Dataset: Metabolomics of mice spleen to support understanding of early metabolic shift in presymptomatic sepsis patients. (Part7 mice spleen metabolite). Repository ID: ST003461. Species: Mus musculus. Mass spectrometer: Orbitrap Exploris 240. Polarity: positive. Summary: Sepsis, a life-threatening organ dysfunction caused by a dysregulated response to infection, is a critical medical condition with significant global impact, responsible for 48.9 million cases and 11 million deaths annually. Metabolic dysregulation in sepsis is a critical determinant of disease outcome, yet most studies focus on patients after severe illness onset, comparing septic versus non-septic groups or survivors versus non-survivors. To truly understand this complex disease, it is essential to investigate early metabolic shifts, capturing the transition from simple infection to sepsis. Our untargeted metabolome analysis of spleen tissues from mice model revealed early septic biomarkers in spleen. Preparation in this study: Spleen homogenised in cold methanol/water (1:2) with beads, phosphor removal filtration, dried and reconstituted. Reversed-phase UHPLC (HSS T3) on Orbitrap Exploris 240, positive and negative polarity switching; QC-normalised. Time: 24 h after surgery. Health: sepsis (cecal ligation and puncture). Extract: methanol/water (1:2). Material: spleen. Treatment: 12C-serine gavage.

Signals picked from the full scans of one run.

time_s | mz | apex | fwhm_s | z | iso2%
268 | 430.241 | 7.3e5 | 3 | - | -
268 | 614.109 | 6.3e5 | 3 | - | -
268 | 614.252 | 6.0e5 | 4 | - | -
268 | 614.538 | 4.7e5 | 2 | - | -
268 | 716.459 | 4.5e5 | 3 | 1 | -
268 | 716.293 | 3.8e5 | 4 | 3 | -
268 | 537.597 | 3.4e5 | 3 | - | -
268 | 537.722 | 2.8e5 | 4 | - | -
268 | 173.092 | 2.4e5 | 4 | - | -
268 | 236.113 | 1.2e6 | 3 | - | -
268 | 331.209 | 1.1e6 | 3 | - | -
268 | 258.108 | 7.9e5 | 3 | - | -
268 | 186.076 | 6.6e5 | 3 | - | -
268 | 614.395 | 6.1e5 | 3 | - | -
268 | 222.656 | 5.5e5 | 3 | 2 | -
268 | 126.066 | 4.7e5 | 2 | - | -
268 | 258.095 | 4.5e5 | 2 | - | -
268 | 637.163 | 4.1e5 | 3 | - | -
268 | 636.913 | 3.2e5 | 3 | 2 | -
268 | 613.965 | 2.5e5 | 2 | - | -
269 | 204.087 | 1.7e6 | 3 | - | -
269 | 404.250 | 1.5e6 | 3 | - | -
269 | 675.424 | 5.4e5 | 3 | - | -
269 | 675.223 | 4.7e5 | 3 | - | -
269 | 457.277 | 4.5e5 | 2 | - | -
269 | 637.038 | 4.4e5 | 3 | - | -
269 | 562.854 | 4.4e5 | 3 | 3 | -
269 | 637.288 | 3.1e5 | 3 | - | -
269 | 728.043 | 2.5e5 | 3 | - | -
270 | 466.277 | 1.3e6 | 3 | 1 | -
270 | 337.713 | 9.4e5 | 3 | - | -
270 | 260.197 | 8.1e5 | 3 | - | -
270 | 186.124 | 4.1e5 | 3 | - | -
270 | 356.193 | 2.6e5 | 3 | - | -
270 | 307.083 | 1.1e6 | 3 | - | -
270 | 331.234 | 7.6e5 | 3 | - | -
270 | 430.259 | 6.6e5 | 3 | - | -
270 | 613.159 | 5.1e5 | 3 | - | -
270 | 445.255 | 3.6e5 | 3 | - | -
270 | 645.749 | 2.8e5 | 4 | - | -
271 | 478.604 | 2.0e6 | 3 | 3 | -
271 | 355.544 | 1.2e6 | 3 | 3 | -
271 | 274.187 | 8.8e5 | 3 | - | -
271 | 717.402 | 7.7e5 | 2 | - | -
271 | 448.252 | 6.7e5 | 2 | - | -
271 | 289.151 | 4.9e5 | 3 | - | -
271 | 428.917 | 3.7e5 | 3 | - | -
271 | 645.526 | 3.3e5 | 3 | - | -
272 | 213.123 | 1.6e6 | 19 | - | -
272 | 213.134 | 8.7e5 | 3 | - | -
272 | 649.084 | 8.3e5 | 4 | - | -
272 | 649.167 | 6.7e5 | 4 | - | -
272 | 599.155 | 3.6e5 | 4 | - | -
272 | 649.335 | 3.6e5 | 4 | - | -
272 | 649.804 | 2.5e5 | 4 | - | -
272 | 431.261 | 1.2e6 | 3 | - | -
272 | 649.001 | 7.1e5 | 3 | 1 | -
272 | 389.240 | 6.2e5 | 3 | - | -
272 | 659.673 | 6.2e5 | 3 | - | -
272 | 659.923 | 6.1e5 | 4 | - | -
272 | 708.091 | 5.6e5 | 3 | - | -
272 | 305.186 | 5.5e5 | 3 | - | -
272 | 707.909 | 5.5e5 | 4 | - | -
272 | 708.000 | 5.5e5 | 3 | - | -
272 | 375.224 | 5.5e5 | 3 | - | -
272 | 648.917 | 4.7e5 | 3 | 3 | -
272 | 719.641 | 4.6e5 | 3 | - | -
272 | 707.819 | 4.5e5 | 3 | - | -
272 | 659.839 | 4.4e5 | 3 | - | -
272 | 708.181 | 4.1e5 | 3 | - | -
272 | 599.233 | 3.7e5 | 3 | - | -
272 | 609.161 | 3.5e5 | 3 | - | -
272 | 609.006 | 3.2e5 | 5 | - | -
272 | 599.386 | 3.2e5 | 4 | - | -
272 | 609.083 | 2.9e5 | 3 | - | -
272 | 778.598 | 2.8e5 | 3 | - | -
272 | 603.384 | 2.6e5 | 5 | - | -
272 | 648.833 | 2.4e5 | 3 | - | -
273 | 288.155 | 1.1e6 | 7 | 1 | -
273 | 480.285 | 7.0e5 | 3 | - | -
273 | 659.756 | 5.3e5 | 3 | - | -
273 | 719.733 | 3.6e5 | 3 | - | -
273 | 660.006 | 3.2e5 | 4 | - | -
273 | 719.550 | 2.6e5 | 2 | - | -
274 | 468.601 | 2.2e6 | 2 | 3 | -
274 | 208.653 | 1.6e6 | 3 | 2 | -
274 | 290.171 | 1.1e6 | 3 | - | -
274 | 244.129 | 8.6e5 | 3 | - | -
274 | 416.298 | 8.0e5 | 3 | - | -
274 | 245.113 | 7.4e5 | 3 | - | -
274 | 675.417 | 5.8e5 | 3 | - | -
274 | 200.139 | 5.8e5 | 3 | - | -
274 | 675.216 | 5.6e5 | 3 | - | -
274 | 563.016 | 5.2e5 | 4 | - | -
274 | 319.161 | 5.1e5 | 3 | - | -
274 | 562.849 | 4.6e5 | 4 | 3 | -
274 | 702.397 | 4.3e5 | 3 | - | -
274 | 844.020 | 4.3e5 | 3 | - | -
274 | 675.618 | 4.2e5 | 2 | - | -
274 | 843.768 | 4.2e5 | 3 | - | -
